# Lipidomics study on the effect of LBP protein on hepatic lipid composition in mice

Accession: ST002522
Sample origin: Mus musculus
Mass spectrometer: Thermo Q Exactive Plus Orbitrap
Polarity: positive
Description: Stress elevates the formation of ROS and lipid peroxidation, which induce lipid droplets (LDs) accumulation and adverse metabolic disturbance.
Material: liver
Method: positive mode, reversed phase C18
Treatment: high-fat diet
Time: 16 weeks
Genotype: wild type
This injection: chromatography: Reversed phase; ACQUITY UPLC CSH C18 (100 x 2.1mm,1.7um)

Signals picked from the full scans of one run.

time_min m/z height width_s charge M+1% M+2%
18.14 644.498 1.1e5 24 - - -
18.14 369.265 1.0e5 116 - - -
18.14 237.084 1.0e5 32 - - -
18.14 427.380 9.9e4 8 - - -
18.14 527.437 9.6e4 24 - - -
18.16 622.690 3.1e5 4 - - -
18.16 369.353 2.7e5 5 - - -
18.16 680.484 1.5e5 43 - - -
18.16 553.513 1.3e5 27 - - -
18.16 918.850 1.1e5 26 - - -
18.16 249.222 1.0e5 7 - - -
18.16 310.312 1.0e5 27 - - -
18.16 220.040 7.9e4 19 - - -
18.18 890.894 2.3e5 7 - - -
18.18 241.217 1.9e5 175 - - -
18.18 211.097 7.0e4 13 - - -
18.21 380.339 9.3e4 39 - - -
18.21 913.703 8.9e4 11 - - -
18.23 978.947 3.8e5 7 1 82 -
18.23 941.733 1.2e5 51 - - -
18.23 312.254 9.6e4 11 - - -
18.25 217.196 1.7e5 171 - - -
18.25 688.594 1.2e5 30 - - -
18.25 479.394 1.0e5 12 - - -
18.25 503.416 1.0e5 55 - - -
18.25 869.760 9.8e4 35 - - -
18.25 373.296 9.5e4 16 - - -
18.25 647.462 9.3e4 44 - - -
18.25 327.291 9.1e4 15 - - -
18.25 223.097 8.8e4 19 - - -
18.25 310.010 7.3e4 8 - - -
18.25 294.216 6.5e4 16 - - -
18.27 540.450 1.8e5 67 - - -
18.27 241.144 1.1e5 59 - - -
18.27 295.155 8.4e4 8 - - -
18.29 237.186 1.9e5 171 - - -
18.29 440.412 1.1e5 21 - - -
18.29 399.327 1.0e5 24 - - -
18.29 213.149 9.8e4 57 - - -
18.29 917.718 9.5e4 17 - - -
